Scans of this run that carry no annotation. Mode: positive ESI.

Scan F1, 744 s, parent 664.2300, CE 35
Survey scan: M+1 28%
pic 211.095 / 14
pic 228.908 / 10
pic 255.106 / 15
pic 264.810 / 33
pic 269.155 / 3
pic 270.792 / 4
pic 287.249 / 4
pic 306.965 / 32
pic 314.374 / 4
pic 322.784 / 14
pic 346.779 / 4
pic 364.811 / 100
pic 402.983 / 8
pic 418.478 / 5
pic 421.112 / 4
pic 436.674 / 5
pic 437.818 / 5
pic 438.697 / 36
pic 453.985 / 4
pic 454.854 / 17
pic 478.580 / 5
pic 496.033 / 10
pic 496.795 / 23
pic 536.128 / 4
pic 592.658 / 10
pic 610.902 / 3
pic 627.933 / 5
pic 628.719 / 23

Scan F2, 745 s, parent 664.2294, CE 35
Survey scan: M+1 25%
pic 211.083 / 14
pic 228.932 / 11
pic 246.922 / 4
pic 255.027 / 18
pic 264.995 / 33
pic 269.091 / 5
pic 286.906 / 5
pic 306.875 / 32
pic 314.805 / 5
pic 322.943 / 14
pic 364.737 / 100
pic 403.056 / 5
pic 418.679 / 7
pic 420.431 / 4
pic 421.202 / 5
pic 436.912 / 4
pic 438.740 / 38
pic 454.219 / 6
pic 454.827 / 11
pic 460.519 / 11
pic 478.706 / 4
pic 496.043 / 9
pic 496.694 / 19
pic 536.129 / 5
pic 592.393 / 5
pic 593.024 / 6
pic 610.685 / 6
pic 628.592 / 33

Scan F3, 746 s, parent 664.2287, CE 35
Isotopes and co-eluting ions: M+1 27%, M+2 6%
pic 211.151 / 18
pic 228.917 / 9
pic 255.083 / 15
pic 265.052 / 32
pic 270.988 / 5
pic 287.016 / 9
pic 306.927 / 39
pic 314.938 / 6
pic 322.951 / 12
pic 324.820 / 6
pic 346.937 / 4
pic 364.809 / 100
pic 401.204 / 5
pic 402.762 / 10
pic 418.707 / 3
pic 421.224 / 6
pic 436.927 / 7
pic 438.108 / 4
pic 438.807 / 33
pic 454.713 / 19
pic 478.753 / 3
pic 496.039 / 5
pic 514.818 / 3
pic 536.165 / 6
pic 592.643 / 5
pic 628.204 / 14
pic 628.830 / 21
pic 647.102 / 3

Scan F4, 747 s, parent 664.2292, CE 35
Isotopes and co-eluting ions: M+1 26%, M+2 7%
pic 211.126 / 20
pic 228.920 / 16
pic 255.098 / 20
pic 264.953 / 40
pic 269.035 / 4
pic 271.100 / 4
pic 286.782 / 7
pic 306.916 / 37
pic 314.767 / 4
pic 322.997 / 11
pic 324.691 / 4
pic 364.833 / 100
pic 402.298 / 3
pic 403.013 / 8
pic 418.351 / 3
pic 421.076 / 8
pic 436.843 / 5
pic 454.668 / 19
pic 460.442 / 10
pic 461.190 / 5
pic 496.009 / 13
pic 496.719 / 22
pic 536.297 / 4
pic 592.659 / 9
pic 611.234 / 3
pic 627.557 / 4
pic 628.575 / 39
pic 647.233 / 3

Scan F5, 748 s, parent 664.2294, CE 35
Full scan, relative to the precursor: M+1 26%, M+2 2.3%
pic 211.124 / 15
pic 229.082 / 8
pic 255.022 / 17
pic 265.078 / 26
pic 269.115 / 4
pic 286.862 / 7
pic 307.020 / 30
pic 314.899 / 3
pic 322.924 / 12
pic 347.110 / 3
pic 364.816 / 100
pic 402.354 / 4
pic 403.050 / 6
pic 418.294 / 3
pic 421.214 / 7
pic 437.039 / 3
pic 438.671 / 35
pic 454.651 / 19
pic 460.715 / 12
pic 495.884 / 7
pic 496.711 / 25
pic 536.079 / 8
pic 574.821 / 3
pic 592.595 / 8
pic 610.927 / 4
pic 627.858 / 6
pic 628.632 / 26
pic 646.945 / 5

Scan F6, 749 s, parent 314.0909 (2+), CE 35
pic 130.007 / 89
pic 131.139 / 4
pic 135.075 / 3
pic 136.113 / 3
pic 231.192 / 5
pic 240.534 / 16
pic 241.285 / 6
pic 249.563 / 62
pic 250.388 / 21
pic 273.752 / 9
pic 274.795 / 3
pic 276.721 / 19
pic 282.665 / 48
pic 296.265 / 5
pic 297.168 / 5
pic 305.536 / 83
pic 306.390 / 15
pic 369.126 / 100
pic 370.090 / 18
pic 371.236 / 10
pic 395.157 / 4
pic 409.061 / 9
pic 423.122 / 6
pic 498.110 / 61
pic 499.113 / 15
pic 500.251 / 8
pic 538.265 / 10
pic 552.278 / 3

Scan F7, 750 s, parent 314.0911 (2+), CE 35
pic 129.960 / 90
pic 130.888 / 4
pic 136.166 / 3
pic 191.152 / 3
pic 231.144 / 5
pic 240.732 / 13
pic 249.682 / 73
pic 250.600 / 6
pic 269.714 / 6
pic 273.540 / 8
pic 274.268 / 4
pic 276.709 / 17
pic 282.752 / 50
pic 283.657 / 5
pic 296.141 / 6
pic 296.903 / 5
pic 305.702 / 78
pic 306.749 / 5
pic 369.219 / 100
pic 370.166 / 16
pic 371.168 / 11
pic 409.123 / 4
pic 423.052 / 4
pic 498.099 / 70
pic 499.127 / 10
pic 500.168 / 7
pic 538.172 / 6
pic 552.221 / 6

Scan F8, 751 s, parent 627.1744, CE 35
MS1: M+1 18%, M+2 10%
pic 369.138 / 97
pic 370.237 / 10
pic 480.214 / 5
pic 498.096 / 100
pic 499.126 / 13
pic 609.203 / 17
pic 610.279 / 5

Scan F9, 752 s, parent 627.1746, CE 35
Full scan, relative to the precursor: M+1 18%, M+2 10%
pic 369.139 / 100
pic 370.221 / 12
pic 480.167 / 6
pic 498.161 / 95
pic 499.275 / 16
pic 609.170 / 17
pic 610.200 / 5

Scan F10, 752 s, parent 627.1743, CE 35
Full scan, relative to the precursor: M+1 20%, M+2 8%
pic 369.123 / 100
pic 370.169 / 12
pic 480.127 / 7
pic 498.179 / 100
pic 499.181 / 14
pic 538.180 / 2
pic 609.206 / 16
pic 610.330 / 4

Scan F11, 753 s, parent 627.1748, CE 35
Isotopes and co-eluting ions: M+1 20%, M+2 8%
pic 369.076 / 98
pic 370.188 / 11
pic 480.165 / 5
pic 498.180 / 100
pic 499.302 / 17
pic 609.207 / 17
pic 610.279 / 5

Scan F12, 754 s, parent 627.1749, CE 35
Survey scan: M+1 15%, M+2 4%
pic 369.104 / 99
pic 370.208 / 12
pic 423.148 / 3
pic 480.282 / 6
pic 498.098 / 100
pic 499.219 / 16
pic 609.170 / 20
pic 610.295 / 5

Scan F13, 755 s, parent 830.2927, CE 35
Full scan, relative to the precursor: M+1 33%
pic 255.087 / 38
pic 278.072 / 7
pic 284.900 / 17
pic 306.816 / 33
pic 309.172 / 9
pic 314.366 / 19
pic 322.873 / 6
pic 325.030 / 70
pic 326.763 / 27
pic 343.123 / 9
pic 347.076 / 6
pic 364.928 / 96
pic 365.805 / 14
pic 441.141 / 6
pic 456.397 / 10
pic 457.070 / 30
pic 459.010 / 20
pic 498.942 / 6
pic 516.861 / 9
pic 631.293 / 9
pic 659.800 / 12
pic 660.427 / 16
pic 678.138 / 100
pic 679.188 / 10
pic 680.349 / 8
pic 698.063 / 6
pic 810.040 / 21
pic 811.254 / 11

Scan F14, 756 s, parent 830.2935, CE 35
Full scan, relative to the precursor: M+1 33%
pic 255.093 / 22
pic 255.982 / 7
pic 278.246 / 10
pic 284.974 / 24
pic 286.988 / 8
pic 304.809 / 6
pic 306.925 / 30
pic 309.177 / 9
pic 322.999 / 12
pic 324.932 / 71
pic 325.963 / 7
pic 326.816 / 14
pic 343.010 / 7
pic 364.763 / 65
pic 438.896 / 7
pic 457.066 / 26
pic 458.070 / 6
pic 458.873 / 16
pic 516.702 / 9
pic 613.321 / 7
pic 649.064 / 14
pic 659.885 / 11
pic 661.581 / 8
pic 678.035 / 100
pic 679.168 / 23
pic 682.181 / 7
pic 697.957 / 7
pic 810.154 / 28

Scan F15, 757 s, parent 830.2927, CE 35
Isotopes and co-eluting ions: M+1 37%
pic 254.948 / 31
pic 269.014 / 6
pic 278.248 / 16
pic 284.972 / 32
pic 307.049 / 37
pic 309.092 / 6
pic 325.081 / 80
pic 326.819 / 19
pic 342.401 / 8
pic 343.118 / 6
pic 347.233 / 7
pic 364.907 / 79
pic 365.983 / 9
pic 441.095 / 9
pic 457.115 / 22
pic 458.670 / 31
pic 475.050 / 8
pic 486.889 / 6
pic 496.606 / 7
pic 516.165 / 8
pic 516.928 / 10
pic 631.193 / 8
pic 648.554 / 14
pic 660.138 / 8
pic 678.023 / 100
pic 679.252 / 26
pic 810.100 / 22
pic 811.008 / 9

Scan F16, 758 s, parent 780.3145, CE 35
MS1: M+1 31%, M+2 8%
pic 228.957 / 12
pic 255.116 / 45
pic 265.010 / 16
pic 268.932 / 7
pic 272.884 / 9
pic 284.878 / 42
pic 286.228 / 6
pic 306.954 / 43
pic 309.078 / 12
pic 323.051 / 16
pic 325.088 / 94
pic 326.336 / 23
pic 327.051 / 9
pic 343.056 / 14
pic 347.167 / 7
pic 364.824 / 100
pic 365.801 / 12
pic 441.209 / 13
pic 457.096 / 33
pic 458.841 / 28
pic 496.526 / 15
pic 499.212 / 7
pic 516.684 / 23
pic 628.116 / 64
pic 629.063 / 13
pic 630.917 / 11
pic 648.977 / 14
pic 760.248 / 16

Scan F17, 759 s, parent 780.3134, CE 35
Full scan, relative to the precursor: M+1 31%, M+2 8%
pic 255.061 / 39
pic 256.222 / 9
pic 265.160 / 10
pic 268.964 / 12
pic 278.809 / 10
pic 284.945 / 43
pic 287.002 / 8
pic 307.016 / 47
pic 309.135 / 16
pic 314.805 / 7
pic 323.019 / 20
pic 325.108 / 95
pic 326.729 / 46
pic 342.859 / 14
pic 364.833 / 100
pic 365.921 / 7
pic 403.292 / 6
pic 441.092 / 16
pic 457.032 / 40
pic 458.057 / 12
pic 458.949 / 27
pic 496.165 / 10
pic 516.709 / 15
pic 628.086 / 65
pic 629.104 / 20
pic 631.085 / 13
pic 648.736 / 11
pic 760.139 / 20

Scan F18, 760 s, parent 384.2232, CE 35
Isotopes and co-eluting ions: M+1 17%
pic 131.999 / 100
pic 133.123 / 6

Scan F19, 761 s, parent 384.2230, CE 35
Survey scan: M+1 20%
pic 132.033 / 100
pic 133.156 / 5

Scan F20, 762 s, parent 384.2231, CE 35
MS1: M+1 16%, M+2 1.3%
pic 132.056 / 100
pic 133.094 / 4

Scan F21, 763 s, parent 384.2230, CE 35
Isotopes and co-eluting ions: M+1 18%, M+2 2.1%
pic 132.050 / 100
pic 133.167 / 5

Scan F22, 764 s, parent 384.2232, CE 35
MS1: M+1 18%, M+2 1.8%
pic 132.012 / 100
pic 133.040 / 6

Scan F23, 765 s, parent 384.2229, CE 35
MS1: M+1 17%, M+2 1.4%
pic 132.028 / 100
pic 133.007 / 6

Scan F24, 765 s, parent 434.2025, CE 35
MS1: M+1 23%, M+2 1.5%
pic 136.124 / 6
pic 147.039 / 3
pic 165.070 / 16
pic 182.039 / 100
pic 183.187 / 9

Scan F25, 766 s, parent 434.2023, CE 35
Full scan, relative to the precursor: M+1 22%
pic 136.073 / 6
pic 147.115 / 3
pic 165.046 / 15
pic 182.078 / 100
pic 183.097 / 12

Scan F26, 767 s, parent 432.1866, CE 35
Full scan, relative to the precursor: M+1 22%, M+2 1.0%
pic 136.029 / 6
pic 147.064 / 4
pic 165.129 / 15
pic 182.076 / 100

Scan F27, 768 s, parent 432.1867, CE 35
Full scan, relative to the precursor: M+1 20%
pic 136.040 / 6
pic 146.993 / 4
pic 165.102 / 16
pic 182.057 / 100

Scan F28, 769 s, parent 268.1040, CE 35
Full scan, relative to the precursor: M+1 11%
pic 135.989 / 100
pic 137.053 / 8

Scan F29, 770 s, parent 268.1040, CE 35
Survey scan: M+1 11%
pic 135.990 / 100
pic 136.968 / 7

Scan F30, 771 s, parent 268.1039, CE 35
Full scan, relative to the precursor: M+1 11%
pic 135.970 / 100
pic 137.045 / 6

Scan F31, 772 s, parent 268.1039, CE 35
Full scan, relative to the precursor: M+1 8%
pic 136.008 / 100
pic 137.111 / 6

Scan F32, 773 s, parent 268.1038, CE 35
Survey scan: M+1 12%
pic 136.026 / 100
pic 137.055 / 6

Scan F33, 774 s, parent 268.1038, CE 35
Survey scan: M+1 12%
pic 136.048 / 100
pic 137.100 / 6

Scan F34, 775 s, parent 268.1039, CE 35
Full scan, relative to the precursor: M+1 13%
pic 135.968 / 100
pic 137.034 / 6

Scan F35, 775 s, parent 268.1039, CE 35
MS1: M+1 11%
pic 135.977 / 100
pic 137.004 / 6

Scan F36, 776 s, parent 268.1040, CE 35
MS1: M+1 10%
pic 136.035 / 100
pic 137.092 / 6

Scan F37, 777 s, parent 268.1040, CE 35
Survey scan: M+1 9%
pic 136.020 / 100
pic 137.014 / 7
pic 232.933 / 2
pic 250.146 / 3
pic 250.935 / 4

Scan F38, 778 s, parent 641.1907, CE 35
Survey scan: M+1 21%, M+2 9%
pic 383.122 / 100
pic 384.226 / 16
pic 423.192 / 3
pic 494.341 / 6
pic 512.202 / 99
pic 513.239 / 18
pic 623.254 / 18
pic 624.281 / 4

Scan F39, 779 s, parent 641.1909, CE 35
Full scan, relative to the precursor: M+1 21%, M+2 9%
pic 383.083 / 100
pic 384.143 / 16
pic 423.063 / 4
pic 494.194 / 5
pic 512.152 / 100
pic 513.252 / 16
pic 623.172 / 15
pic 624.256 / 4

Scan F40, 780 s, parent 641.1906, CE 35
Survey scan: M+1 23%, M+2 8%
pic 383.138 / 100
pic 384.185 / 14
pic 423.254 / 2
pic 494.201 / 4
pic 512.101 / 94
pic 513.225 / 16
pic 623.241 / 16
pic 624.358 / 5

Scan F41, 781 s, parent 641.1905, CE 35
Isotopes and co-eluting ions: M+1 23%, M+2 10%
pic 383.117 / 100
pic 384.164 / 15
pic 423.173 / 3
pic 494.186 / 5
pic 512.136 / 92
pic 513.133 / 12
pic 623.242 / 13
pic 624.194 / 5

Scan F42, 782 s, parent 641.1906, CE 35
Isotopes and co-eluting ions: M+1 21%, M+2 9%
pic 383.095 / 100
pic 384.202 / 16
pic 494.191 / 5
pic 512.125 / 87
pic 513.034 / 14
pic 623.275 / 14
pic 624.280 / 4

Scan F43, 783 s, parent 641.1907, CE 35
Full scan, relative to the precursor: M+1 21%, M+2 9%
pic 383.158 / 100
pic 384.168 / 13
pic 423.150 / 2
pic 494.124 / 4
pic 512.120 / 90
pic 513.219 / 16
pic 552.360 / 2
pic 623.229 / 17
pic 624.245 / 5

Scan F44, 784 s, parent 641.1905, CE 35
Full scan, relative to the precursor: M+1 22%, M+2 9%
pic 383.123 / 100
pic 384.229 / 14
pic 423.171 / 3
pic 494.219 / 6
pic 512.186 / 98
pic 513.191 / 16
pic 552.201 / 2
pic 623.266 / 16
pic 624.344 / 3

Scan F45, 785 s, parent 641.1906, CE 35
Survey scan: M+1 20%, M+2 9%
pic 383.066 / 97
pic 384.256 / 17
pic 494.226 / 5
pic 512.168 / 100
pic 513.150 / 15
pic 623.208 / 16
pic 624.269 / 4

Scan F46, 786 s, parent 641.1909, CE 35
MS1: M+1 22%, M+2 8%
pic 383.060 / 100
pic 384.126 / 14
pic 423.138 / 2
pic 494.196 / 5
pic 512.179 / 94
pic 513.155 / 14
pic 552.125 / 2
pic 623.155 / 17
pic 624.197 / 4

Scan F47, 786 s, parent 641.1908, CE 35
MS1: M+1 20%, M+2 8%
pic 383.173 / 100
pic 384.262 / 15
pic 423.176 / 3
pic 494.171 / 5
pic 512.126 / 93
pic 513.171 / 15
pic 623.263 / 16
pic 624.283 / 3

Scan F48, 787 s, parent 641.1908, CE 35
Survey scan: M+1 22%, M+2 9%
pic 383.125 / 98
pic 384.232 / 14
pic 494.258 / 5
pic 512.176 / 100
pic 513.251 / 16
pic 552.129 / 2
pic 623.214 / 16
pic 624.172 / 4

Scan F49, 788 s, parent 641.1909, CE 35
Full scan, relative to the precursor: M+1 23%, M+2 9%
pic 383.162 / 100
pic 384.259 / 15
pic 494.190 / 3
pic 495.253 / 2
pic 512.120 / 93
pic 513.247 / 14
pic 552.297 / 2
pic 623.192 / 14
pic 624.120 / 3

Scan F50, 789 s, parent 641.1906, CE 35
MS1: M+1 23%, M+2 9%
pic 383.159 / 98
pic 384.251 / 15
pic 423.047 / 2
pic 494.149 / 5
pic 512.158 / 100
pic 513.242 / 15
pic 552.229 / 2
pic 623.210 / 17
pic 624.228 / 5

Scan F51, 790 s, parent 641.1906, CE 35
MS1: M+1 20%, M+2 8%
pic 383.101 / 100
pic 384.167 / 14
pic 423.157 / 3
pic 494.163 / 6
pic 512.195 / 91
pic 513.178 / 17
pic 552.278 / 3
pic 623.239 / 16
pic 624.254 / 4

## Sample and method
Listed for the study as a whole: Lotus japonicus, blank sample
Instrument: LTQ-FT (Thermo Fisher Scientific)
Run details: ecotype: MG-20; organism: Lotus japonicus; tissue: flower
Dataset: Lotus japonicus flower metabolite analysis
Accession: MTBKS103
